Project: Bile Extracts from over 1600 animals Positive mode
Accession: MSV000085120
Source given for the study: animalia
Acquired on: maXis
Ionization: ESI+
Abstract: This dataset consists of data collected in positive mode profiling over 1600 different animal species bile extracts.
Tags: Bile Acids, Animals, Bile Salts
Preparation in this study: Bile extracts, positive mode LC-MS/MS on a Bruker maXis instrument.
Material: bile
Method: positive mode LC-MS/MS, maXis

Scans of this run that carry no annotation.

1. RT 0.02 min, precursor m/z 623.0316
mz	393.9695	413.9751	415.9731	455.9871	475.9946	477.9897	540.0078	541.0098	558.0174	623.0329
INTENSITY	22	14	14	21	25	38	100	13	33	91

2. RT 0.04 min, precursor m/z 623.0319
mz	393.9713	413.9749	415.9734	455.9828	475.9938	477.9902	540.0064	541.0057	558.0160	623.0319
INTENSITY	22	14	16	21	22	41	100	15	33	96

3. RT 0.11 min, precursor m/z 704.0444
mz	255.1372	291.0959	601.9790	602.0330	643.9197	644.0132	645.0114
INTENSITY	5	5	8	19	11	100	8

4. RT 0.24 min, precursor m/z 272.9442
mz	104.9558	159.9909	205.0688	206.0579	209.0274	214.0076	215.0129	227.0311	227.0566
INTENSITY	4	4	100	4	8	41	4	8	14

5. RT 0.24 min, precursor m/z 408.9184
mz	134.0178	158.9616	164.0239	169.9888	214.0081	215.0118	216.9151	226.9520	227.0452	271.9718
INTENSITY	5	22	6	9	100	8	7	12	13	9

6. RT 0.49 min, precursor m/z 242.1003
mz	111.0941	128.0737	141.0649	153.0605	158.0825	169.0949	181.0981	195.1122	199.1051	223.1072
INTENSITY	25	41	43	30	45	100	30	34	59	45

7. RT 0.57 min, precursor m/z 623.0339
mz	393.9689	413.9789	415.9730	455.9879	475.9922	477.9861	540.0074	541.0074	558.0193	623.0315
INTENSITY	23	12	17	16	22	34	100	11	29	88

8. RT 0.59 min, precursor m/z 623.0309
mz	393.9694	413.9745	415.9727	455.9908	475.9925	477.9877	540.0060	541.0095	558.0176	623.0328
INTENSITY	27	11	14	15	18	46	99	14	39	100

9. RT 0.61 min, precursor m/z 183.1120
mz	95.0660	109.0363	119.0485	123.0545	136.0761	137.1062	141.0682	160.0375	167.0827	183.1149
INTENSITY	12	11	13	11	18	17	12	17	28	100

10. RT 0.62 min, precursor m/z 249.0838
mz	117.0454	138.0503	145.0388	161.0725	163.0508	175.0929	202.0255	202.0615	203.0643	204.0723
INTENSITY	16	11	93	9	18	7	10	100	18	12

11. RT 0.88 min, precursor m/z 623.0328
mz	393.9706	413.9764	415.9721	455.9882	475.9897	477.9900	540.0055	541.0093	558.0185	623.0312
INTENSITY	28	15	17	22	25	40	100	13	33	96

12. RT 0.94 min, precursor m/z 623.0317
mz	393.9698	413.9741	415.9697	455.9874	475.9940	477.9896	540.0049	541.0097	558.0153	623.0328
INTENSITY	25	17	15	19	24	45	100	13	32	87

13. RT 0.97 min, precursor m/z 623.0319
mz	331.9530	393.9711	413.9760	415.9711	455.9859	475.9946	477.9900	540.0068	558.0164	623.0305
INTENSITY	11	26	17	16	19	20	40	100	34	84

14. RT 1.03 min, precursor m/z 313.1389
mz	135.0867	140.0752	153.0673	163.0904	183.1140	197.1294	295.1284	296.1319	311.1599	313.1351
INTENSITY	8	13	8	8	26	10	100	24	7	52

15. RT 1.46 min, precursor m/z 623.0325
mz	331.9541	393.9694	413.9759	415.9715	455.9864	475.9906	477.9900	540.0061	558.0203	623.0323
INTENSITY	12	22	14	14	18	21	40	100	34	84

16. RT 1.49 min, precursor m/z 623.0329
mz	331.9543	393.9693	413.9766	415.9680	455.9868	475.9946	477.9902	540.0054	558.0151	623.0327
INTENSITY	14	25	17	17	21	26	40	100	32	87

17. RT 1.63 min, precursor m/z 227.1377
mz	121.0269	125.1067	149.0231	153.1238	165.1041	165.1386	166.1029	183.1131	184.1148	227.1358
INTENSITY	7	8	25	6	74	18	10	100	12	9

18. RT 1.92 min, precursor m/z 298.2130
mz	103.0467	103.0743	109.1026	182.1563	187.0797	208.1308	225.1637	226.1408	227.1460	269.1634
INTENSITY	7	7	7	13	6	8	8	100	12	6

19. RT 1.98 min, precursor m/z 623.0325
mz	393.9702	413.9791	415.9711	455.9883	475.9948	477.9887	540.0062	541.0052	558.0187	623.0328
INTENSITY	24	19	16	20	25	46	100	15	34	86

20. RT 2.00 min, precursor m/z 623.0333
mz	393.9720	413.9746	415.9699	455.9865	475.9928	477.9892	540.0059	541.0089	558.0159	623.0315
INTENSITY	19	14	12	20	20	40	100	14	31	90

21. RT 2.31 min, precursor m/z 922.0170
mz	264.0509	565.9517	568.2561	653.1182	681.9883	789.9860	922.0161
INTENSITY	3	3	2	2	2	4	100

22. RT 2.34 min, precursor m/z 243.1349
mz	97.0297	107.0414	111.0447	122.0613	150.0564	151.0596	157.0634	178.0492	196.0614	197.0650
INTENSITY	8	6	8	24	100	8	17	11	35	6

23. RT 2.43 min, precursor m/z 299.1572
mz	139.0510	179.1169	191.1176	209.1312	219.1148	237.1227	238.1263	255.1221	281.1467	299.1560
INTENSITY	12	11	12	15	43	100	15	17	36	46

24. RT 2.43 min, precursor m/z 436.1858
mz	141.0160	157.0619	158.0640	190.0519	225.0775	225.1227	250.1085	288.1280	317.0797	317.1077
INTENSITY	6	100	11	12	3	21	2	3	3	4

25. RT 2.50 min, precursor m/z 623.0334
mz	393.9678	413.9769	415.9727	455.9854	475.9940	477.9879	540.0054	541.0121	558.0143	623.0317
INTENSITY	22	16	14	22	26	40	95	13	30	100

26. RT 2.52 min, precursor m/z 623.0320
mz	393.9702	413.9722	415.9711	455.9857	475.9932	477.9879	540.0048	541.0059	558.0183	623.0323
INTENSITY	21	16	15	21	23	42	100	15	36	91

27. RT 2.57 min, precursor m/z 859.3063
mz	199.0193	225.1219	243.1386	244.1384	265.1127	266.1162	283.1153	441.1471	442.1484	443.1587
INTENSITY	49	20	8	6	100	16	5	69	14	6

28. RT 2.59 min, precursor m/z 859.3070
mz	157.0619	199.0215	225.1233	243.1360	265.1155	266.0802	266.1204	441.0643	441.1487	442.1538
INTENSITY	11	32	16	6	100	4	15	3	55	9

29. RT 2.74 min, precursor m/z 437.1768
mz	114.0574	132.0645	155.1059	157.0600	183.1003	200.1303	201.1105	225.1240	226.1109	243.1303
INTENSITY	12	20	20	51	22	100	86	15	14	33

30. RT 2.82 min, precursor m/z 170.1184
mz	106.0582	109.1030	115.0246	115.0559	124.1116	128.0650	142.0652	168.0328	168.0724
INTENSITY	14	17	14	82	17	20	41	17	100

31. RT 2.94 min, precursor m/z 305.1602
mz	111.1126	146.0596	159.0250	176.0746	205.0906	213.0453	231.0535	248.1377	249.0703	250.0696
INTENSITY	27	27	35	28	55	27	39	30	100	37

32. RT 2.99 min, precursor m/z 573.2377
mz	213.1210	227.1258	289.1060	301.1626	387.2000	421.1876	445.2412	451.1976	509.2381	573.2380
INTENSITY	19	45	30	20	40	17	33	72	68	100

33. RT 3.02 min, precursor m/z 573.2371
mz	169.0842	185.1294	213.1234	289.1069	387.1999	445.2411	451.1950	509.2389	510.2382	573.2396
INTENSITY	40	30	27	36	19	24	39	49	15	100

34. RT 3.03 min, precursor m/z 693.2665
mz	289.1053	347.1472	421.1795	507.2281	565.2693	571.1782	571.2250	629.2264	629.2704	693.2618
INTENSITY	50	31	16	15	23	15	24	21	49	100

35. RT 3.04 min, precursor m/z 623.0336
mz	393.9686	413.9761	415.9706	455.9884	475.9949	477.9891	540.0068	541.0078	558.0169	623.0298
INTENSITY	20	13	13	20	21	36	97	11	35	100

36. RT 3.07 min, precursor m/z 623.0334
mz	331.9558	393.9708	413.9764	415.9740	455.9856	475.9909	477.9894	540.0051	558.0131	623.0333
INTENSITY	15	29	16	16	20	26	47	97	38	100

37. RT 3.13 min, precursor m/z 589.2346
mz	227.1307	301.1635	305.1026	467.1916	469.1987	509.2350	525.2316	526.2393	527.2139	589.2338
INTENSITY	23	20	30	56	9	9	63	16	10	100

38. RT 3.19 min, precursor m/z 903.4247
mz	242.1075	245.1624	273.1604	299.1305	370.1714	388.1824	389.1830	405.2090	516.2408	903.4149
INTENSITY	8	9	11	5	10	100	16	10	10	5

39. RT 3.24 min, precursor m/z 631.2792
mz	227.1260	285.1675	347.1507	445.2409	503.2798	509.2370	510.2393	567.2806	568.2864	631.2776
INTENSITY	15	10	11	20	16	36	11	49	15	100

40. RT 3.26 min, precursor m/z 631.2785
mz	227.1259	347.1494	445.2407	503.2825	509.2370	510.2418	567.2807	568.2871	616.2610	631.2792
INTENSITY	22	27	15	16	32	8	43	10	10	100

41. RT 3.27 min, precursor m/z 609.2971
mz	121.0319	122.0341	127.0751	139.0412	179.0725	197.0850	209.0837	297.1333	355.1759	609.2978
INTENSITY	100	5	5	11	9	13	6	6	4	8

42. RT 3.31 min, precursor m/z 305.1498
mz	95.0854	112.0542	112.0761	113.0807	121.0324	140.0717	146.0286	201.0956	205.0918	228.1012
INTENSITY	6	15	100	16	11	15	6	6	7	8

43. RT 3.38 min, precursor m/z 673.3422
mz	199.1090	201.1242	227.1041	229.1169	243.1354	296.1252	314.1361	327.1300	409.2087	671.3442
INTENSITY	88	21	97	45	27	100	85	30	43	90

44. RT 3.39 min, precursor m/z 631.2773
mz	227.1265	243.0889	327.1372	331.1728	347.1474	503.2809	509.2304	567.2871	629.3143	631.2852
INTENSITY	31	46	35	29	30	32	56	48	78	100

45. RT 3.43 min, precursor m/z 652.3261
mz	509.2963	510.3094	527.3098	528.3161	585.2777	634.3138	635.3121	649.2744	650.2780	652.3245
INTENSITY	6	2	19	7	2	10	3	6	3	100

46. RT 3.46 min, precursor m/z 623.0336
mz	393.9702	413.9765	415.9725	455.9877	475.9932	477.9891	540.0057	541.0107	558.0187	623.0308
INTENSITY	22	14	13	21	23	37	98	12	36	100

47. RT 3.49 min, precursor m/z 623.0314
mz	331.9518	393.9698	413.9745	415.9713	455.9893	475.9922	477.9881	540.0056	558.0173	623.0316
INTENSITY	12	22	13	15	18	20	40	100	33	99

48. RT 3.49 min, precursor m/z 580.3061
mz	126.0235	199.1493	208.0647	217.1589	342.1729	343.1714	452.2410	455.2829	480.2368	580.3039
INTENSITY	34	52	43	100	97	25	29	18	37	74

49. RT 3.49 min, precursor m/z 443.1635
mz	157.0116	163.0018	180.0276	198.0356	199.0238	216.0484	224.1269	242.0240	259.0520	399.1707
INTENSITY	100	20	31	25	18	64	37	85	66	27

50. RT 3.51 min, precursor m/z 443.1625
mz	157.0112	163.0010	180.0263	198.0382	199.0225	216.0468	224.1265	242.0269	259.0550	443.1569
INTENSITY	100	43	45	41	20	69	68	88	75	33

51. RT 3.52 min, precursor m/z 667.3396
mz	121.0315	122.0326	139.0419	151.0432	179.0751	197.0841	209.0830	297.1401	355.1734	667.3409
INTENSITY	100	5	17	7	13	22	10	6	8	18

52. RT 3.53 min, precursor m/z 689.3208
mz	227.1259	285.1676	347.1514	405.1904	561.3226	567.2831	625.3217	626.3256	687.3604	689.3201
INTENSITY	8	8	9	12	9	19	32	9	6	100

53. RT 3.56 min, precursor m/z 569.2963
mz	227.1258	285.1661	287.1418	431.2626	447.2560	448.2553	505.2990	506.2992	554.2716	569.2937
INTENSITY	30	28	15	10	52	15	80	18	9	100

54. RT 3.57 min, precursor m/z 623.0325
mz	331.9522	393.9712	413.9789	415.9731	455.9897	475.9926	477.9910	540.0051	558.0185	623.0319
INTENSITY	12	24	14	13	20	21	36	97	35	100

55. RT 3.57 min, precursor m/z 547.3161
mz	121.0327	126.0215	127.0740	139.0423	179.0754	197.0851	241.1226	255.1290	355.1713	383.2190
INTENSITY	100	23	24	38	17	42	57	19	18	24

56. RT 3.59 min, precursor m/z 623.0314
mz	393.9710	413.9770	415.9709	455.9868	475.9921	477.9873	540.0055	540.2913	558.0152	623.0333
INTENSITY	21	17	16	20	21	37	95	14	34	100

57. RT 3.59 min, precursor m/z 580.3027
mz	233.1672	437.2784	441.2223	454.3066	455.2898	456.2892	457.2947	480.2307	562.2946	580.3042
INTENSITY	1	1	1	2	26	7	1	1	1	100

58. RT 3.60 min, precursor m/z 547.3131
mz	121.0315	126.0208	139.0420	197.0854	208.0640	335.2377	460.2514	461.2585	462.2379	478.2539
INTENSITY	100	42	18	26	41	54	73	22	17	47

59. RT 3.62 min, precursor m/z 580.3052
mz	208.0593	343.1793	454.2900	455.2901	456.2443	456.2897	550.3143	578.2205	578.2880	580.3068
INTENSITY	3	3	3	28	3	11	3	3	14	100

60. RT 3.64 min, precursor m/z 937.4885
mz	197.1667	199.1052	225.1588	227.1034	340.1821	354.1939	358.1960	359.2001	584.2902	585.2985
INTENSITY	9	13	19	54	9	12	100	23	34	12
